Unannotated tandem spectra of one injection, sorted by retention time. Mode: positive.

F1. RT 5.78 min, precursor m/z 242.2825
95.0895 (100), 161.9621 (63), 175.0337 (51), 212.0921 (90)

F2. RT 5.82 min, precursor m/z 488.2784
172.0554 (4), 177.0877 (100), 178.0870 (9), 178.9704 (8), 179.0977 (9), 184.0041 (4), 193.0843 (4), 207.0981 (93), 208.1046 (15), 223.1349 (7), 225.1154 (8), 237.1079 (8), 239.1265 (14), 244.9061 (5), 253.1441 (19), 254.1453 (8), 283.0000 (4), 283.1490 (59), 285.1641 (13), 303.1307 (8), 313.1573 (8), 315.1804 (5), 318.7820 (4), 337.2023 (5), 359.2034 (12), 364.1712 (6), 371.0437 (6), 399.2014 (9), 425.6716 (12), 436.3397 (6), 443.0381 (7), 467.6926 (6)

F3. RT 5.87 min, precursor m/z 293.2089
133.0986 (7), 221.1183 (16), 249.0421 (6), 293.2113 (100)

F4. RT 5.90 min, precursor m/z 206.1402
76.0890 (7), 124.0869 (22), 177.1295 (15), 188.1259 (39), 189.1389 (13), 206.1367 (100)

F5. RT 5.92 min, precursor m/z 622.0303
119.0855 (4), 212.9155 (3), 237.1088 (4), 246.9285 (3), 266.9370 (3), 267.9402 (3), 279.1855 (3), 287.9455 (3), 289.9327 (3), 291.9375 (4), 307.1603 (3), 311.9502 (4), 323.1539 (2), 346.2467 (3), 351.9611 (5), 353.9511 (3), 357.1761 (3), 369.0792 (3), 370.8314 (3), 391.9824 (4), 394.9495 (3), 415.9613 (3), 415.9864 (3), 437.0875 (2), 456.0009 (3), 475.9920 (3), 477.9845 (3), 496.0216 (4), 540.0051 (14), 558.0311 (5), 559.8416 (4), 566.9302 (2), 586.1038 (2), 601.9327 (3), 619.3427 (3), 622.0254 (100)

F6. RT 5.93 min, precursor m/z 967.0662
140.0713 (19), 226.9964 (10), 238.9067 (17), 264.0108 (16), 297.9267 (15), 326.1821 (19), 337.1503 (12), 343.1208 (12), 356.2408 (13), 376.9769 (15), 433.8909 (8), 453.9440 (11), 519.0741 (9), 553.2334 (13), 560.3972 (10), 565.9584 (26), 566.9437 (17), 568.7112 (15), 574.8790 (14), 587.3080 (15), 589.0595 (10), 624.2762 (13), 627.2219 (12), 655.0593 (8), 662.3817 (15), 685.6296 (9), 754.9893 (12), 755.3912 (11), 759.9848 (12), 789.9722 (21), 790.0453 (11), 824.1728 (17), 866.7838 (9), 922.0131 (100), 923.0012 (10), 924.0043 (21)

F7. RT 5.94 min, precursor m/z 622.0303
167.0677 (5), 168.9712 (5), 195.0423 (4), 206.1354 (4), 226.9129 (4), 228.9196 (4), 229.9251 (5), 252.9328 (5), 269.9331 (4), 274.9324 (3), 289.9402 (7), 311.9486 (6), 315.2048 (6), 323.2202 (4), 327.1615 (5), 353.9557 (4), 365.1483 (4), 393.9518 (4), 413.0219 (6), 413.9759 (8), 420.1238 (4), 476.0091 (4), 477.0938 (4), 477.9969 (11), 478.9774 (4), 489.1301 (6), 537.7744 (4), 539.1281 (5), 540.0012 (10), 558.0117 (9), 559.4230 (4), 567.0725 (4), 573.9435 (4), 584.2112 (5), 602.0454 (4), 622.0276 (100)

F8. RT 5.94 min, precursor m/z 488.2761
130.0848 (9), 163.0774 (18), 169.1115 (8), 177.0858 (87), 177.1309 (16), 178.1007 (12), 194.0843 (10), 194.1342 (10), 207.1019 (58), 208.0946 (8), 214.0905 (6), 224.1294 (7), 237.1007 (8), 239.1246 (20), 253.0499 (7), 253.1419 (42), 254.1395 (19), 283.1469 (100), 284.1621 (19), 285.1689 (12), 301.1502 (6), 302.1452 (11), 314.1643 (8), 315.1799 (62), 336.8445 (9), 345.0547 (9), 359.2133 (26), 363.2506 (7), 377.2117 (7), 380.1835 (9), 401.1852 (8), 401.2814 (9), 418.1588 (6), 445.2024 (11), 464.8897 (7), 477.2391 (6)

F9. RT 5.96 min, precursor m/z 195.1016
113.9380 (20), 163.0770 (100), 164.0776 (18), 164.1121 (6), 177.0925 (85), 178.0898 (19)

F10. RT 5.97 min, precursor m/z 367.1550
177.0928 (10), 198.9834 (7), 208.9764 (8), 208.9996 (6), 215.9873 (8), 251.1391 (6), 308.1987 (5), 311.1489 (9), 318.1944 (7), 334.2506 (17), 350.2343 (7), 365.1025 (7), 365.1386 (43), 365.1868 (13), 365.2690 (8), 367.1543 (100)

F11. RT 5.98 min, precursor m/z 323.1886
85.0989 (10), 136.9679 (11), 136.9889 (100), 137.0635 (13), 137.9943 (8), 151.1090 (6), 154.9997 (69), 157.0338 (5), 243.0624 (10), 283.1558 (5), 287.8994 (7), 305.2434 (9), 321.1507 (5), 321.2425 (26)

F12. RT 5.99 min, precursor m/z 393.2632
102.9811 (14), 104.9984 (9), 120.9935 (23), 123.0806 (17), 177.0786 (9), 201.0966 (9), 207.0732 (4), 208.0654 (2), 224.9670 (11), 228.1362 (15), 236.8912 (7), 243.9749 (7), 284.1498 (16), 293.2109 (10), 320.6844 (3), 326.0108 (11), 326.9218 (5), 346.2429 (9), 347.2326 (3), 356.2737 (16), 357.2505 (11), 359.2529 (12), 375.2514 (10), 376.2588 (12), 384.1359 (14), 391.2857 (11), 391.3361 (16), 393.2671 (100)

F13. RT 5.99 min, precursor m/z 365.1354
136.9856 (7), 181.0833 (8), 184.9543 (9), 225.0798 (6), 259.1662 (8), 265.1487 (10), 271.0649 (9), 286.9000 (10), 331.2318 (2), 347.9471 (2), 363.2457 (15), 365.1382 (100)

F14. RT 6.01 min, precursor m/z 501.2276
101.0746 (4), 146.9518 (4), 177.0117 (6), 177.0887 (13), 207.1012 (13), 208.0968 (5), 237.1139 (3), 239.1210 (4), 253.1373 (11), 269.1367 (7), 271.0947 (4), 271.8925 (5), 283.1496 (13), 284.1552 (3), 293.1613 (3), 301.1536 (4), 307.1547 (5), 319.9771 (4), 333.0372 (37), 334.0368 (8), 335.0273 (10), 341.2348 (3), 343.2126 (5), 351.1784 (5), 371.1794 (4), 373.1982 (3), 397.1223 (3), 401.1898 (3), 419.0998 (3), 420.2265 (4), 421.0630 (4), 431.2040 (3), 445.3431 (3), 477.3849 (4), 499.2782 (5), 501.2237 (100)

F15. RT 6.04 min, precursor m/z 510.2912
152.0276 (22), 177.0897 (46), 207.0958 (80), 207.1231 (24), 226.0941 (14), 227.0681 (32), 259.0212 (18), 269.1695 (17), 283.1519 (100), 284.1432 (17), 299.1858 (23), 301.1721 (19), 303.1820 (22), 304.8447 (47), 313.1613 (27), 329.1525 (23), 334.1700 (27), 336.2270 (24), 359.2144 (67), 360.1934 (31), 374.0646 (11), 379.1945 (17), 424.1222 (13), 475.0789 (27), 480.1255 (42), 485.2102 (16), 489.3250 (36), 493.1548 (17), 507.3966 (29), 508.2842 (33)

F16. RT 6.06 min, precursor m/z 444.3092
114.0756 (11), 197.8914 (12), 199.0730 (9), 199.8454 (5), 200.0755 (10), 211.1281 (9), 230.2348 (4), 299.1630 (14), 300.1461 (5), 327.0595 (8), 345.0625 (6), 367.1225 (8), 383.1697 (6), 399.2515 (100), 400.2539 (10), 405.1512 (7), 422.2104 (6), 433.2418 (7), 442.2899 (7), 444.3037 (9)

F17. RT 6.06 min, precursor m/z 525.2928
101.0573 (13), 126.0761 (8), 135.0778 (9), 168.0354 (15), 174.1032 (12), 177.0904 (56), 207.0976 (57), 208.0928 (8), 212.9984 (8), 221.1106 (10), 226.0974 (14), 228.1193 (16), 251.1852 (11), 253.1424 (29), 283.1513 (100), 284.1525 (15), 301.1346 (15), 313.1927 (9), 317.2010 (10), 322.7596 (12), 357.1525 (10), 359.2033 (71), 359.2445 (8), 360.2018 (11), 398.1430 (10), 402.2054 (10), 420.0100 (8), 432.2025 (8), 445.1041 (10), 453.0844 (16), 453.9636 (11), 484.1013 (8), 492.1997 (11), 500.2384 (9), 506.2981 (8), 521.2692 (11)

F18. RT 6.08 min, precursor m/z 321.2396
105.0700 (28), 131.0633 (24), 207.1435 (11), 253.1117 (15), 268.2755 (3), 279.0602 (8), 279.1818 (10), 281.2456 (28), 302.2374 (14), 305.1096 (17), 319.2216 (3), 321.2376 (100)

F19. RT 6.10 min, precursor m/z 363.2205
96.0531 (16), 99.1154 (14), 105.0007 (26), 105.9203 (7), 113.1391 (20), 123.0071 (7), 150.9965 (11), 159.0148 (5), 169.1921 (20), 177.0197 (93), 177.2008 (5), 180.0547 (9), 195.0253 (21), 241.2153 (42), 250.2570 (12), 280.1529 (4), 287.2382 (11), 290.2122 (9), 317.9626 (14), 327.2707 (26), 342.1688 (12), 343.2160 (11), 345.2157 (8), 345.2667 (11), 346.2262 (10), 347.2283 (15), 353.1715 (14), 361.3284 (11), 363.2233 (100)

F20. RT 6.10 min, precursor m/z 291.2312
107.0847 (15), 109.1008 (19), 126.0620 (8), 129.1289 (12), 130.1287 (10), 208.2129 (10), 250.8568 (3), 269.8472 (8), 291.2282 (100)

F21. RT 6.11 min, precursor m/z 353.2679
137.0957 (16), 159.0126 (20), 257.1201 (17), 271.1397 (21), 281.1246 (20), 289.9905 (25), 290.8619 (20), 290.9436 (19), 309.2503 (19), 311.1901 (22), 313.1826 (100), 313.2982 (21), 314.1872 (7), 316.2001 (22), 322.9906 (11), 328.1902 (18), 329.1726 (20), 331.1969 (58), 331.2197 (40), 331.3140 (43), 333.3064 (16), 337.3101 (14), 351.0938 (21), 351.2428 (33), 351.2804 (28), 353.2661 (31)

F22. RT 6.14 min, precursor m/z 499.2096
104.0660 (13), 133.1015 (12), 180.9471 (13), 184.0781 (19), 187.0213 (16), 221.1429 (3), 256.2206 (4), 283.1518 (12), 300.9250 (10), 302.1527 (6), 305.2227 (9), 309.1679 (17), 333.0053 (14), 335.2598 (13), 338.0557 (13), 357.1470 (6), 365.3193 (19), 417.2497 (11), 422.1935 (13), 431.2261 (7), 436.0405 (9), 455.1356 (15), 458.7628 (8), 463.1412 (6), 475.3934 (12), 478.3347 (10), 485.2068 (12), 488.1756 (9), 496.3426 (25), 497.1306 (8), 499.2121 (100)

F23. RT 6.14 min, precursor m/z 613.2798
127.0860 (7), 133.0870 (6), 172.8825 (5), 224.1933 (5), 240.9115 (5), 282.3075 (5), 301.1418 (30), 317.2034 (7), 321.1350 (5), 323.2249 (5), 331.0105 (5), 335.1283 (100), 335.2165 (5), 336.1282 (20), 337.1021 (11), 337.2111 (6), 358.1325 (5), 390.8790 (7), 418.9678 (7), 463.1953 (4), 574.0470 (5), 578.4155 (4)

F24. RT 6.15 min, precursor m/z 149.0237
121.0288 (22), 121.0397 (18), 130.0061 (8), 149.0255 (100)

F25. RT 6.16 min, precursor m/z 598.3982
115.0539 (18), 199.9804 (16), 205.1214 (13), 282.2172 (11), 295.8000 (13), 301.1481 (78), 301.7121 (5), 317.1961 (13), 318.2007 (14), 319.2207 (64), 320.2568 (100), 321.2480 (38), 347.1695 (10), 366.2832 (10), 395.1556 (12), 396.2995 (16), 448.1411 (16), 468.1875 (17), 475.2278 (11), 497.1336 (7), 559.1351 (12), 578.0512 (22), 579.3864 (12)

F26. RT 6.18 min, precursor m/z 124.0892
124.0408 (15), 124.0875 (100)

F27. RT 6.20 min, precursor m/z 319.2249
93.0701 (5), 164.0892 (10), 174.9850 (5), 239.1287 (11), 257.1389 (24), 262.1185 (4), 275.1567 (27), 279.2046 (6), 282.2450 (2), 282.7115 (5), 317.1749 (6), 317.2422 (7), 319.2292 (100)

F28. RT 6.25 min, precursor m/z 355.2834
95.0122 (44), 103.0594 (34), 137.0955 (33), 235.1688 (23), 240.0856 (22), 264.2325 (21), 275.1448 (11), 277.1493 (34), 283.9963 (29), 286.1024 (25), 293.2038 (33), 309.2085 (25), 313.1792 (30), 313.2976 (31), 326.0337 (33), 326.8509 (26), 331.3091 (100), 332.2445 (25), 332.3005 (8), 334.3159 (31), 334.8521 (25), 335.2561 (15), 336.2644 (20), 337.3022 (31), 339.2414 (29), 353.1747 (27), 353.2874 (26), 353.3572 (36), 355.2870 (62)

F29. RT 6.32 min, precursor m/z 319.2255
135.1138 (9), 226.2581 (7), 260.0785 (8), 265.2530 (15), 272.2140 (5), 274.8990 (6), 277.1789 (7), 284.2697 (6), 317.1421 (8), 319.2219 (100)

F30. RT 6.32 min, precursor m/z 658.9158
116.0825 (21), 121.0615 (41), 124.0789 (29), 147.0774 (17), 164.0765 (21), 177.1110 (19), 197.0563 (16), 207.0848 (22), 247.2051 (44), 254.1429 (21), 261.1104 (21), 269.1355 (16), 271.1468 (15), 291.2297 (34), 321.2270 (21), 331.1666 (16), 335.2393 (17), 337.9694 (19), 364.2837 (18), 365.1875 (18), 367.1432 (22), 374.3338 (20), 385.2196 (17), 403.7043 (20), 411.1737 (16), 443.0691 (15), 451.2232 (31), 526.9208 (23), 551.3066 (19), 559.4858 (15), 560.2526 (17), 613.8203 (18), 617.3686 (17), 618.3217 (18), 637.3300 (21), 658.9102 (100)

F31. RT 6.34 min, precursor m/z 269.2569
141.0865 (17), 163.1504 (23), 170.1525 (23), 192.9196 (5), 226.2514 (100), 226.9147 (36), 228.2425 (27), 267.1866 (17), 269.2537 (71)

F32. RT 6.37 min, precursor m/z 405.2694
95.0537 (19), 97.0643 (47), 115.0962 (22), 120.9966 (10), 123.0765 (8), 127.0092 (5), 129.0326 (7), 135.9292 (9), 142.0419 (7), 147.0524 (14), 161.0251 (14), 165.0520 (16), 183.0497 (17), 184.0489 (14), 201.0538 (4), 219.0710 (20), 241.2113 (10), 287.1360 (6), 323.2534 (12), 345.2413 (7), 347.2258 (15), 358.1932 (6), 359.2479 (8), 361.2781 (5), 363.2618 (10), 365.1371 (9), 367.2753 (9), 385.2532 (8), 386.2458 (4), 386.9813 (6), 387.2523 (67), 388.2572 (24), 389.2794 (13), 394.8945 (11), 403.2295 (6), 405.2663 (100)

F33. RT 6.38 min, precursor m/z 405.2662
87.0254 (12), 95.0522 (12), 97.0662 (78), 102.9829 (14), 109.1004 (9), 115.0766 (19), 120.9839 (13), 123.1181 (12), 125.0990 (13), 129.0343 (33), 147.0482 (37), 148.0516 (10), 165.0568 (23), 165.0767 (11), 173.0621 (10), 183.0534 (21), 184.0764 (18), 201.0590 (18), 201.1542 (15), 210.0240 (9), 219.0734 (18), 219.1536 (11), 264.2735 (9), 282.1165 (10), 310.1628 (9), 327.1866 (9), 336.1812 (13), 341.1185 (10), 347.2240 (14), 347.2487 (15), 370.2330 (11), 386.3185 (8), 386.7332 (14), 387.2576 (100), 388.2571 (30), 405.2661 (95)

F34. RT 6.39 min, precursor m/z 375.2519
151.1349 (12), 179.1770 (10), 227.1776 (10), 256.1387 (7), 264.0151 (13), 280.2416 (10), 284.2682 (9), 313.0945 (11), 314.1821 (11), 331.3826 (2), 341.2054 (7), 341.8138 (2), 355.2800 (5), 356.2827 (10), 373.1974 (15), 375.2471 (100)

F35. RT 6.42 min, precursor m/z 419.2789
174.0671 (5), 212.0603 (3), 225.9791 (4), 253.0042 (4), 264.1220 (3), 277.1585 (2), 286.0602 (4), 293.1243 (4), 293.1533 (4), 305.2146 (3), 334.1698 (4), 339.2156 (7), 358.2366 (2), 359.2555 (2), 375.2437 (2), 379.1387 (4), 381.1146 (3), 399.4455 (1), 401.8045 (1), 402.2078 (3), 417.2054 (3), 419.2745 (100)

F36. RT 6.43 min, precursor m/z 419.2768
114.1347 (5), 171.9617 (4), 174.9670 (6), 189.0593 (4), 192.9925 (6), 199.0983 (8), 205.1199 (4), 206.9945 (6), 207.1313 (6), 214.9245 (3), 252.9936 (6), 260.0351 (6), 263.1547 (3), 263.1966 (3), 265.2743 (3), 266.2096 (4), 275.2398 (8), 339.1924 (5), 339.2234 (7), 341.2328 (5), 361.2388 (6), 364.8683 (3), 377.1469 (4), 378.2180 (5), 380.7207 (7), 381.2997 (5), 386.2557 (4), 394.1678 (10), 401.2640 (5), 417.0895 (8), 417.2739 (5), 417.3318 (4), 419.2759 (100)

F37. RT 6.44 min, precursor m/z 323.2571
153.1261 (12), 195.1336 (12), 217.1256 (9), 263.0998 (12), 280.1946 (8), 280.8512 (11), 282.0840 (12), 283.2600 (11), 283.3063 (8), 305.2138 (17), 307.2563 (17), 321.2359 (41), 323.2546 (100)

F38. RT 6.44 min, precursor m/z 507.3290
177.1080 (6), 202.0437 (4), 251.2343 (4), 256.9468 (7), 290.0764 (5), 321.2316 (8), 369.2132 (7), 374.2570 (6), 412.2034 (4), 414.1762 (7), 424.2316 (5), 425.9690 (5), 426.1316 (2), 447.2927 (2), 450.2230 (5), 457.3037 (10), 457.6558 (2), 460.1584 (22), 460.2025 (5), 461.1118 (4), 461.1732 (6), 463.2397 (2), 465.1659 (7), 472.5378 (2), 482.1640 (7), 486.8096 (6), 488.1275 (3), 494.6799 (7), 505.3648 (5), 507.3282 (100)

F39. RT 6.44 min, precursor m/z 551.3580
113.9572 (17), 133.0839 (18), 178.1174 (13), 216.9798 (16), 219.8637 (10), 256.1104 (6), 263.1147 (12), 327.1909 (18), 341.3113 (8), 343.2331 (14), 369.2296 (12), 379.3132 (5), 386.1494 (7), 393.2928 (18), 397.1963 (14), 410.9338 (9), 450.1013 (7), 460.5544 (13), 465.2466 (8), 467.1908 (4), 474.0671 (8), 484.1963 (8), 503.1212 (7), 504.0364 (13), 517.0172 (4), 526.9444 (11), 532.3036 (13), 540.4915 (15), 548.4613 (10), 549.2349 (6), 551.3544 (100)

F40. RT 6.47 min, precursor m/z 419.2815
89.0630 (16), 149.0243 (18), 184.0752 (15), 220.9980 (12), 229.1874 (20), 241.1661 (15), 258.2074 (12), 303.1820 (6), 326.2047 (15), 332.2961 (7), 332.8506 (6), 335.7432 (5), 341.2625 (6), 359.1541 (12), 365.2079 (6), 375.2123 (14), 378.2232 (12), 381.3014 (16), 403.2515 (11), 417.1744 (9), 417.2597 (7), 419.2794 (100)

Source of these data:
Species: Homo sapiens
Instrument: maXis
Study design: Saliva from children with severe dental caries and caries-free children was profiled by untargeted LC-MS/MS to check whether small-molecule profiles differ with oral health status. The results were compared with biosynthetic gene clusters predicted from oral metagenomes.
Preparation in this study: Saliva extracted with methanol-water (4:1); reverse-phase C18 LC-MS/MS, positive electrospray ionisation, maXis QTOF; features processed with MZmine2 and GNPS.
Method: C18 reverse phase, ESI positive, maXis
Extract: methanol-water (4:1)
Clinical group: healthy, caries free
Dentition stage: Mixed
Material: saliva
Project: Children Saliva
